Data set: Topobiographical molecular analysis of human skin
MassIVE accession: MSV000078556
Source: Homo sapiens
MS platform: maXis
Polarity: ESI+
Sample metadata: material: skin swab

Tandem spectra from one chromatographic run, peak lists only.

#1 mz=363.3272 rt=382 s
361.2213 11
360.6871 12
322.2259 11
245.1379 11
244.0988 15
243.0994 34
229.0718 10
227.0958 13
226.0902 11
195.1262 10
184.1225 11
177.0923 11
173.1350 11
169.1914 10
165.0797 13
164.0795 58
163.0758 100
133.0854 11
111.1124 13
106.0365 72
105.0341 71

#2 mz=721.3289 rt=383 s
718.3980 5
706.4733 7
705.4727 6
697.2726 4
681.3403 5
667.4656 5
479.7609 5
467.3331 4
401.2352 4
401.1531 4
382.1600 4
381.1103 4
380.1546 19
379.1505 100
367.2003 4
367.1467 4
366.1370 11
365.1357 64
363.1461 4
359.1709 4
354.2251 4
330.8818 4
301.1526 4
263.1494 4
247.2109 5
239.1506 4
227.7827 4
227.1200 4
208.1373 4
177.1136 4
169.1010 5
168.1173 4
164.0768 4
121.1007 4
105.0338 5
91.0560 5

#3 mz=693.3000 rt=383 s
691.4219 8
690.4879 8
647.9459 8
592.9100 7
584.2799 6
455.2191 6
416.7133 6
405.2856 6
395.1186 6
380.1540 32
380.1181 6
379.2231 6
379.1515 100
377.2278 8
365.1283 10
353.1043 6
343.2346 8
338.1034 13
337.1055 25
335.2097 7
305.1130 6
281.1783 7
265.1591 14
232.1291 7
215.1022 6
207.1030 6
206.1655 6
197.9999 7
191.0779 6
189.1096 7
188.8035 8
156.0769 7
147.0982 6
123.0891 6
121.1007 7
105.0317 6

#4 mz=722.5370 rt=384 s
719.9476 9
719.2915 14
706.4738 28
705.4770 36
687.4265 10
656.3041 9
645.9284 9
485.3346 8
479.2823 9
475.3552 9
449.3542 11
443.3387 9
438.1707 9
380.1560 28
379.1534 100
376.1860 8
366.1390 20
365.1375 98
341.2117 9
339.1836 9
296.1942 11
294.2093 10
289.1292 8
247.2024 12
243.1618 11
236.1866 8
232.1307 11
219.0396 8
211.9788 8
159.1172 8
157.0937 10
149.0946 9
135.0841 9
133.0850 14
131.0803 9
123.0847 10

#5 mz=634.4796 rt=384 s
619.4210 12
618.4440 22
617.4257 56
600.4142 10
477.3471 10
464.5318 11
423.3069 12
383.7439 10
373.8526 12
353.2007 10
348.1368 10
341.1989 16
339.1745 10
338.1073 38
337.1020 100
336.2603 10
319.2226 17
307.1658 12
299.0550 10
297.1634 11
291.2563 13
255.0677 11
248.2098 11
231.1351 11
225.1317 10
177.1075 12
148.1032 10
147.0935 11
139.0413 10
133.1108 12
121.0616 19
120.0920 10
111.0811 9
109.0991 10
107.0856 12
106.0716 11

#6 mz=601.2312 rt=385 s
594.3909 28
593.9661 23
519.3644 25
502.8097 35
482.3952 23
469.3999 22
431.2432 23
411.2881 23
393.3027 25
369.6736 22
366.7509 27
366.1386 67
365.1357 100
343.0505 23
342.1048 23
332.2179 23
320.2341 23
299.3094 27
297.1701 23
296.6973 24
286.0269 23
261.1122 47
243.1506 24
241.0702 22
236.1101 27
221.1407 51
201.1206 23
165.0838 26
163.0751 26
156.0794 22
149.0602 58
143.0818 24
109.1053 23
107.0856 23
105.0337 43
95.0841 23

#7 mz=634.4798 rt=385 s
632.3227 21
624.8282 23
619.4289 35
618.4225 59
617.4255 100
546.8365 23
491.2852 31
425.3300 22
421.2433 22
409.6888 25
407.0208 21
365.1420 34
364.1965 22
338.1077 30
337.1053 41
336.2602 28
320.2273 21
319.2257 53
291.2325 73
271.1534 20
265.1620 63
257.0690 26
255.2010 21
247.2311 21
247.2021 35
227.1267 21
201.1291 21
177.1115 20
154.9338 21
148.9853 20
135.0870 21
133.0844 30
131.0882 22
131.0639 49
113.0597 22
91.0542 22

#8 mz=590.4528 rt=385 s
574.3962 44
573.4012 100
447.2549 22
443.1920 20
417.2209 17
379.1484 23
350.2509 21
335.2473 17
330.2059 16
324.2388 20
317.2497 20
300.0564 16
298.7352 17
293.1801 21
291.2387 22
280.1624 17
279.2312 17
277.2081 17
271.1501 16
265.1721 25
255.1724 16
248.2231 16
219.1690 16
215.0556 17
203.1418 18
177.1125 32
175.1056 16
168.1045 19
164.0788 17
160.9938 22
157.1045 19
149.0945 22
147.0789 15
133.0832 25
131.0769 19
117.0887 15

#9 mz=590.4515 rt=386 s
588.2742 9
587.3699 8
574.3990 29
573.3977 100
560.3625 7
449.2725 7
447.2599 14
428.2508 7
427.4076 7
420.7456 8
385.2917 7
380.2928 14
379.1562 7
376.7569 7
336.2682 7
335.2544 13
321.2098 7
320.7681 7
318.2482 7
317.2483 8
310.1910 7
291.2289 20
263.1426 10
253.1393 8
251.0884 7
247.2054 14
221.1357 20
195.1286 7
192.1515 7
191.1522 7
177.1085 14
165.0934 7
153.0488 7
145.1083 7
133.0840 11
91.0542 6

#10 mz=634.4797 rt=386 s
631.9260 16
631.4462 18
618.4349 54
617.4263 100
573.4186 24
552.8490 16
546.8412 23
486.7636 14
477.2297 14
475.4028 16
472.3538 14
454.3882 14
380.1648 14
379.2872 16
375.8466 14
366.1508 16
365.1348 23
338.1297 14
337.1038 32
336.2530 17
304.1414 15
292.2344 14
291.2316 19
285.1903 16
273.0657 14
268.7132 16
257.2668 18
227.2370 14
185.0493 14
166.0920 20
150.0697 14
134.1082 16
133.0874 27
131.0655 17
121.0658 14
108.0549 13

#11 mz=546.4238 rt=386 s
530.3793 29
529.3759 100
516.3295 8
503.3579 7
493.3391 7
469.3698 10
468.7669 8
468.3107 8
431.2805 8
404.2385 15
403.6981 8
403.2340 14
387.2457 8
371.1393 9
357.2555 7
343.2278 7
337.1107 19
335.2729 10
317.2532 8
291.2299 12
287.1985 8
279.1482 7
278.8128 7
261.1177 8
247.2028 20
208.0484 8
199.0450 7
189.1671 7
177.1130 23
176.1122 7
163.1480 8
147.0814 8
133.0831 15
123.0847 7
109.0659 13
104.0620 7

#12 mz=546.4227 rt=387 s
531.3755 11
530.3782 34
529.3743 100
510.3908 5
449.3206 4
423.3103 4
404.2332 5
403.2326 23
375.2765 5
370.6991 4
343.2312 6
338.0990 4
337.1000 8
336.2654 9
335.2604 14
326.7502 4
315.1752 6
301.1805 5
291.2358 12
284.1370 4
273.2229 4
265.1633 7
253.1439 5
235.1692 4
221.1381 4
211.1322 5
209.1160 6
177.1108 14
177.0027 4
165.0916 10
161.9945 6
136.9183 4
133.0843 13
125.0982 4
119.0839 6
105.0710 4
